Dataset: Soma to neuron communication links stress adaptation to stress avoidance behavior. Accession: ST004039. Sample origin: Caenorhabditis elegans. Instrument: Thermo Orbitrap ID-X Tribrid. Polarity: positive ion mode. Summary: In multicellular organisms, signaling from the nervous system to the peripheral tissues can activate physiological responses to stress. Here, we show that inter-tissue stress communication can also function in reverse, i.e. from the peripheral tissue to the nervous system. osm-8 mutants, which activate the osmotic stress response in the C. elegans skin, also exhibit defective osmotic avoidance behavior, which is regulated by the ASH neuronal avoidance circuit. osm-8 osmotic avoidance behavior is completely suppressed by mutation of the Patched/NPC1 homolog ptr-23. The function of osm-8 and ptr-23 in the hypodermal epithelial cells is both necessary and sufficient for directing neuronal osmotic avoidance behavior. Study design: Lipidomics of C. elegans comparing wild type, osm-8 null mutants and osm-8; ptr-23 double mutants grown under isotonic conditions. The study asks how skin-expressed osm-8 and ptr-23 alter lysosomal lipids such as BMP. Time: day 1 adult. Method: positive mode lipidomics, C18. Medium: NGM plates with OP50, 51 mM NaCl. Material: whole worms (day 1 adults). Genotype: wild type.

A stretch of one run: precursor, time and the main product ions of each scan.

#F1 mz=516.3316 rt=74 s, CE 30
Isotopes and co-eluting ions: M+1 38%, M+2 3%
102.128 <999>

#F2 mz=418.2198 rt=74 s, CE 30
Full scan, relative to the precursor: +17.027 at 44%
119.085 <999>
120.089 <895>
121.092 <192>
122.096 <32>
133.065 <22>
135.081 <37>

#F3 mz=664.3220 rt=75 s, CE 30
184.074 <865>
439.205 <552>
495.271 <999>
551.331 <610>

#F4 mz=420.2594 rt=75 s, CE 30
176.942 <773>
249.112 <828>
303.814 <804>
312.716 <999>
409.894 <805>

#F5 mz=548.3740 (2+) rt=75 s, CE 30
134.081 <166>
197.678 <129>
238.800 <104>
356.740 <167>
397.777 <141>
402.392 <118>
498.330 <147>
499.118 <111>
548.373 <999>
912.579 <243>

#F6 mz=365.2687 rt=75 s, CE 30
118.783 <901>
132.018 <997>
288.146 <999>

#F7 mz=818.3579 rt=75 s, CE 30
113.060 <843>
119.086 <653>
173.096 <323>
184.073 <999>

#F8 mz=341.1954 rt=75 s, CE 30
99.080 <999>
203.216 <568>
299.240 <510>
341.199 <766>

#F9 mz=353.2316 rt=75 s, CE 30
73.087 <813>
123.080 <999>
181.123 <898>
280.254 <864>

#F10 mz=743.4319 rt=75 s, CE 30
78.924 <145>
101.052 <204>
123.116 <308>
166.160 <163>
184.074 <353>
216.124 <999>
246.134 <772>
272.289 <173>
279.188 <170>
298.201 <276>
315.982 <156>
319.853 <156>
328.211 <322>
329.157 <282>
437.195 <884>
437.265 <174>
499.299 <234>
558.957 <170>
655.031 <156>
743.430 <817>

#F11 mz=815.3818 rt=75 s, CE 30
184.074 <999>
215.903 <501>
284.757 <485>
437.197 <811>

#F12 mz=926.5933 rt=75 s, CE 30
166.160 <133>
184.073 <525>
184.170 <313>
216.124 <268>
260.150 <119>
319.196 <102>
513.180 <193>
926.600 <999>

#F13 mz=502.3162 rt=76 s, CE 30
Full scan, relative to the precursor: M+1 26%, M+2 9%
72.081 <32>
88.112 <999>
89.107 <43>

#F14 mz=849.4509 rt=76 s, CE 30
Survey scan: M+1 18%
119.085 <999>
120.088 <411>
135.081 <287>
136.084 <90>
184.074 <221>
437.193 <116>
541.062 <71>
704.877 <76>

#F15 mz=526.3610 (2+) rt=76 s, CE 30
119.085 <26>
123.116 <132>
128.107 <47>
133.086 <28>
166.159 <35>
184.169 <45>
202.107 <102>
284.186 <71>
302.196 <36>
334.728 <115>
335.230 <42>
375.767 <170>
376.269 <87>
385.271 <105>
467.348 <40>
485.286 <72>
526.361 <999>
567.363 <34>
585.368 <43>
668.451 <28>
868.553 <424>
869.554 <156>

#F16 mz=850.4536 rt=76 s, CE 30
184.073 <40>
437.193 <999>

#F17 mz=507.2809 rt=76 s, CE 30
123.117 <381>
219.060 <134>
236.102 <999>
293.162 <793>
426.245 <154>

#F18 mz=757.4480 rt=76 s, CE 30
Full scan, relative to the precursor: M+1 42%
123.117 <178>
166.160 <65>
170.921 <67>
184.074 <111>
216.123 <486>
220.119 <81>
260.149 <999>
298.201 <317>
437.192 <121>
523.176 <66>
543.326 <120>
549.217 <67>
625.435 <74>
757.449 <896>

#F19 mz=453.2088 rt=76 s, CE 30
50.000 <693>
50.352 <999>
60.588 <841>
67.281 <766>

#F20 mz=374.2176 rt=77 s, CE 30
74.097 <604>
88.112 <999>
110.016 <343>
174.009 <363>
254.133 <385>
288.891 <347>

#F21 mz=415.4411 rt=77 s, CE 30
119.085 <999>
120.089 <53>
135.080 <25>

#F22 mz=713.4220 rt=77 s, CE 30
111.124 <78>
123.117 <139>
184.074 <292>
216.123 <999>
298.202 <240>
315.164 <62>
494.490 <68>
499.302 <247>
713.425 <466>

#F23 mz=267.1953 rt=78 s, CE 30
51.972 <590>
60.081 <695>
109.101 <874>
123.081 <999>
225.940 <669>
249.185 <816>
267.197 <928>

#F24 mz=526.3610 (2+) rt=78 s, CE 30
113.107 <119>
123.117 <485>
128.107 <100>
144.103 <134>
166.159 <108>
184.169 <133>
202.107 <255>
284.183 <165>
302.198 <93>
334.728 <156>
335.230 <160>
376.268 <234>
376.768 <141>
385.268 <230>
386.270 <114>
526.360 <127>
527.865 <252>
585.370 <116>
586.377 <117>
868.549 <338>
869.554 <999>
870.562 <308>

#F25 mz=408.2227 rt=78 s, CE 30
53.810 <687>
59.227 <743>
65.391 <916>
71.444 <756>
75.724 <749>
85.443 <712>
107.085 <999>
377.332 <781>

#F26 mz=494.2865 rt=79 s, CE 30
123.080 <323>
279.232 <598>
353.267 <999>
478.037 <329>

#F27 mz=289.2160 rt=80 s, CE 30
60.059 <238>
101.059 <286>
104.996 <247>
122.889 <240>
219.138 <999>
227.128 <331>
289.218 <728>

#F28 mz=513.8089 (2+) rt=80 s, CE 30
112.491 <162>
119.085 <222>
123.117 <506>
146.117 <146>
163.067 <147>
184.074 <500>
184.170 <200>
202.108 <314>
216.123 <743>
284.182 <147>
324.475 <147>
334.727 <235>
346.148 <241>
356.708 <186>
360.168 <237>
406.750 <417>
407.248 <309>
416.507 <175>
489.811 <146>
513.808 <999>
729.407 <209>
843.444 <286>

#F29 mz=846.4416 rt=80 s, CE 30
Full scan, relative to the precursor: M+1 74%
119.086 <999>
166.902 <262>
184.074 <970>
209.902 <314>

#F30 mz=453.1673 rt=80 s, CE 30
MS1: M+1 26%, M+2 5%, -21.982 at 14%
82.067 <985>
88.112 <999>
160.081 <914>
184.073 <964>
391.903 <980>

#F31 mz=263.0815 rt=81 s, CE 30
64.977 <123>
87.007 <125>
104.992 <454>
132.138 <130>
153.984 <104>
167.061 <273>
185.072 <381>
195.055 <149>
213.067 <614>
263.082 <999>

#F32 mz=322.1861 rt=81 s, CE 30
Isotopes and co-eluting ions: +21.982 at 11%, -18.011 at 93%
66.094 <197>
96.953 <177>
111.080 <286>
113.059 <180>
245.197 <183>
322.181 <999>

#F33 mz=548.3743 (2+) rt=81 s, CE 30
123.117 <184>
140.127 <127>
146.117 <132>
164.537 <103>
168.750 <115>
184.169 <164>
210.390 <115>
324.126 <100>
339.862 <111>
397.782 <292>
498.330 <225>
548.375 <999>
574.716 <129>
912.585 <256>
1015.222 <133>
1083.703 <163>

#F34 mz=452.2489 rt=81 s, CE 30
184.073 <999>
208.079 <507>
262.289 <496>
280.261 <755>

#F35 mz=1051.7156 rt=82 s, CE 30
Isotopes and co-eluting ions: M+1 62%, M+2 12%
202.106 <67>
239.235 <62>
302.196 <71>
385.269 <181>
467.346 <109>
499.835 <63>
514.719 <55>
668.451 <119>
750.527 <98>
808.276 <61>
868.550 <116>
1051.714 <999>

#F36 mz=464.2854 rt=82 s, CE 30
58.987 <655>
59.139 <593>
82.430 <634>
93.330 <660>
97.065 <644>
161.436 <711>
216.124 <999>

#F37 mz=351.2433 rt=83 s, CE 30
102.091 <999>
111.080 <361>
123.081 <466>
123.117 <533>
192.988 <290>
193.139 <463>

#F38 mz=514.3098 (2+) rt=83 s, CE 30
119.086 <352>
123.117 <931>
184.075 <295>
193.702 <244>
199.793 <268>
202.108 <439>
216.123 <974>
217.123 <293>
284.186 <284>
334.729 <580>
335.228 <383>
360.166 <711>
360.539 <259>
363.219 <266>
406.750 <999>
407.247 <375>
463.763 <389>
485.285 <293>
514.312 <971>
585.375 <409>
729.414 <280>
976.018 <288>

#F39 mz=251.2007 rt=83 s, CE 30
151.112 <814>
244.976 <437>
251.203 <999>

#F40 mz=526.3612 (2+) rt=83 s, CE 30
123.117 <149>
128.107 <46>
133.086 <40>
166.159 <27>
184.170 <90>
202.108 <75>
284.187 <53>
324.214 <25>
334.729 <55>
335.230 <27>
375.767 <261>
376.269 <86>
385.270 <97>
467.346 <50>
476.318 <30>
485.284 <69>
526.362 <999>
567.366 <57>
585.373 <79>
668.454 <36>
868.549 <330>
869.556 <170>

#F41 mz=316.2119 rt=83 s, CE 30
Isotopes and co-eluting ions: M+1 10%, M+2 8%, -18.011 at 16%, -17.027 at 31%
102.091 <648>
111.044 <388>
113.060 <189>
123.117 <290>
127.004 <167>
216.124 <401>
316.214 <999>

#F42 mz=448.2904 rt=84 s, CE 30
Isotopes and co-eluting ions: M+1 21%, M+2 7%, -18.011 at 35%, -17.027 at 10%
52.121 <236>
88.112 <999>

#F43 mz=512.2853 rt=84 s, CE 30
88.112 <999>
91.946 <763>
95.086 <677>
97.065 <668>
123.079 <865>
287.994 <732>
324.161 <681>
333.652 <718>

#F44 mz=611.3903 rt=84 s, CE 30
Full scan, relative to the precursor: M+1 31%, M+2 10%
202.108 <117>
517.346 <112>
526.165 <115>
529.310 <480>
539.494 <105>
558.740 <113>
611.391 <999>

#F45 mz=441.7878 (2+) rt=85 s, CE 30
102.091 <999>
119.085 <42>
123.116 <432>
128.107 <57>
159.065 <64>
184.169 <41>
202.107 <202>
216.123 <653>
217.126 <52>
234.177 <167>
284.185 <184>
285.183 <73>
334.728 <581>
335.230 <203>
385.270 <58>
441.788 <865>
485.286 <166>
499.300 <40>
585.373 <287>
586.373 <63>
699.406 <314>
700.413 <99>

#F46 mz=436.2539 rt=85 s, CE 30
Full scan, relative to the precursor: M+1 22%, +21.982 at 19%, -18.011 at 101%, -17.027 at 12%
59.937 <554>
74.096 <636>
113.060 <999>
152.823 <562>
171.897 <596>
259.287 <700>
314.979 <603>

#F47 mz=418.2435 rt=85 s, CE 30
75.951 <403>
88.112 <999>
97.065 <579>
99.053 <425>
111.080 <461>
119.085 <736>
284.025 <396>
336.696 <443>

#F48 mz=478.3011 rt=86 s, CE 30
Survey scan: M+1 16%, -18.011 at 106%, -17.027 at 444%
52.011 <319>
63.051 <348>
97.065 <485>
99.044 <393>
101.060 <586>
105.986 <327>
119.086 <999>

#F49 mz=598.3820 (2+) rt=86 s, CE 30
136.314 <121>
173.750 <136>
184.169 <299>
202.108 <130>
206.250 <127>
377.527 <147>
447.789 <266>
548.338 <173>
598.387 <999>
681.836 <131>

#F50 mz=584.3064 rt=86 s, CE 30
127.942 <778>
243.751 <999>
336.137 <966>
355.941 <834>
444.789 <989>

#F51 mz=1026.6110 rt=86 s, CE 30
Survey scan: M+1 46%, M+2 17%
123.117 <206>
184.170 <419>
216.123 <280>
285.181 <131>
360.168 <245>
552.697 <102>
926.520 <180>
1026.612 <999>

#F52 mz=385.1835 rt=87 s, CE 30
88.112 <921>
97.065 <491>
102.091 <999>
107.052 <529>
123.042 <670>
161.198 <461>

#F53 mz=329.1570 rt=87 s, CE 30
90.871 <634>
209.098 <898>
249.220 <811>
329.158 <999>

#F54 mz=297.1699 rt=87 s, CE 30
109.101 <594>
127.111 <999>
135.117 <531>
149.132 <623>
153.127 <823>
169.085 <415>
202.201 <446>
279.232 <681>

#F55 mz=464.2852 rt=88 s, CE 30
88.112 <819>
123.081 <696>
146.117 <990>
216.123 <999>
271.769 <598>

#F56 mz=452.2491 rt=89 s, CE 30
88.112 <151>
134.974 <165>
184.073 <198>
280.264 <999>

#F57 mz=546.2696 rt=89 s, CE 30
119.085 <999>
127.770 <145>
135.031 <169>
181.431 <153>
291.501 <156>

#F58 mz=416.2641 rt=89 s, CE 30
88.112 <41>
119.085 <999>
120.089 <560>
123.117 <26>
135.079 <26>
218.765 <23>
220.746 <21>
342.242 <20>

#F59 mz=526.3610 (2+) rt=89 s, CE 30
123.116 <118>
166.159 <40>
184.169 <146>
202.107 <84>
284.187 <55>
285.182 <37>
302.196 <34>
334.728 <120>
335.228 <43>
375.767 <276>
376.268 <115>
385.269 <53>
467.349 <35>
476.317 <144>
476.819 <66>
485.284 <66>
526.361 <999>
567.364 <56>
585.372 <71>
768.461 <39>
868.552 <276>
869.557 <126>

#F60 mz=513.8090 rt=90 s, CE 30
82.981 <275>
88.112 <440>
100.112 <343>
119.085 <377>
123.117 <744>
184.133 <288>
184.168 <413>
202.108 <364>
216.123 <999>
334.729 <407>
407.248 <269>
513.808 <444>

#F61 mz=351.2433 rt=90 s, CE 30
102.091 <822>
109.101 <435>
123.117 <428>
150.838 <360>
193.138 <999>
202.108 <449>
248.268 <347>
277.809 <372>
285.266 <397>
313.714 <367>
334.731 <462>

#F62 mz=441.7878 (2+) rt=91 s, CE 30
102.091 <999>
119.085 <54>
123.117 <451>
128.107 <52>
159.065 <50>
193.139 <46>
202.107 <211>
216.123 <662>
217.127 <74>
234.178 <157>
284.186 <184>
334.728 <574>
335.230 <199>
385.271 <56>
441.788 <854>
485.285 <184>
486.290 <48>
585.374 <305>
586.375 <74>
628.414 <60>
699.406 <333>
700.409 <107>

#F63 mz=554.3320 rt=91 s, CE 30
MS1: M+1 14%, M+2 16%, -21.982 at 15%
83.109 <46>
88.112 <999>
103.692 <61>
135.405 <61>
278.505 <52>
